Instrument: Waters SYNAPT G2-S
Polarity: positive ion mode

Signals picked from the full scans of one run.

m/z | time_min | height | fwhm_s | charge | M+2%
953.774 | 7.56 | 5.9e3 | 25 | - | -
793.924 | 7.56 | 5.8e3 | 10 | - | -
793.648 | 7.56 | 5.4e3 | 23 | - | -
795.035 | 7.56 | 5.1e3 | 13 | - | -
793.813 | 7.56 | 4.9e3 | 28 | - | -
752.826 | 7.56 | 4.8e3 | 15 | - | -
892.850 | 7.56 | 3.9e3 | 16 | - | -
793.532 | 7.56 | 3.8e3 | 15 | 3 | -
840.265 | 7.56 | 3.8e3 | 23 | - | -
715.392 | 7.56 | 3.7e3 | 10 | - | -
893.914 | 7.60 | 1.9e4 | 13 | - | -
841.390 | 7.60 | 1.7e4 | 13 | - | -
841.449 | 7.60 | 1.6e4 | 15 | - | -
893.977 | 7.60 | 1.5e4 | 13 | - | -
893.851 | 7.60 | 1.5e4 | 13 | - | -
841.508 | 7.60 | 1.5e4 | 13 | - | -
841.330 | 7.60 | 1.5e4 | 13 | - | -
794.645 | 7.60 | 1.4e4 | 10 | - | -
841.565 | 7.60 | 1.4e4 | 15 | - | -
953.440 | 7.60 | 1.2e4 | 17 | - | -
794.701 | 7.60 | 1.2e4 | 13 | - | -
794.756 | 7.60 | 1.2e4 | 17 | - | -
893.789 | 7.60 | 1.2e4 | 13 | - | -
894.100 | 7.60 | 1.2e4 | 15 | - | -
794.587 | 7.60 | 1.1e4 | 13 | - | -
793.755 | 7.60 | 1.0e4 | 15 | - | -
893.726 | 7.60 | 9.8e3 | 15 | 2 | -
794.812 | 7.60 | 9.5e3 | 15 | - | -
1021.472 | 7.60 | 9.4e3 | 13 | - | -
841.684 | 7.60 | 9.2e3 | 15 | - | -
953.241 | 7.60 | 8.7e3 | 13 | 3 | -
1021.614 | 7.60 | 8.7e3 | 13 | - | -
1021.399 | 7.60 | 8.5e3 | 15 | - | -
752.138 | 7.60 | 8.3e3 | 12 | 1 | -
1099.967 | 7.60 | 7.9e3 | 17 | - | -
1021.684 | 7.60 | 7.8e3 | 13 | - | -
752.980 | 7.60 | 7.6e3 | 15 | - | -
752.928 | 7.60 | 7.5e3 | 17 | - | -
753.087 | 7.60 | 7.2e3 | 15 | - | -
841.155 | 7.60 | 6.9e3 | 15 | - | -
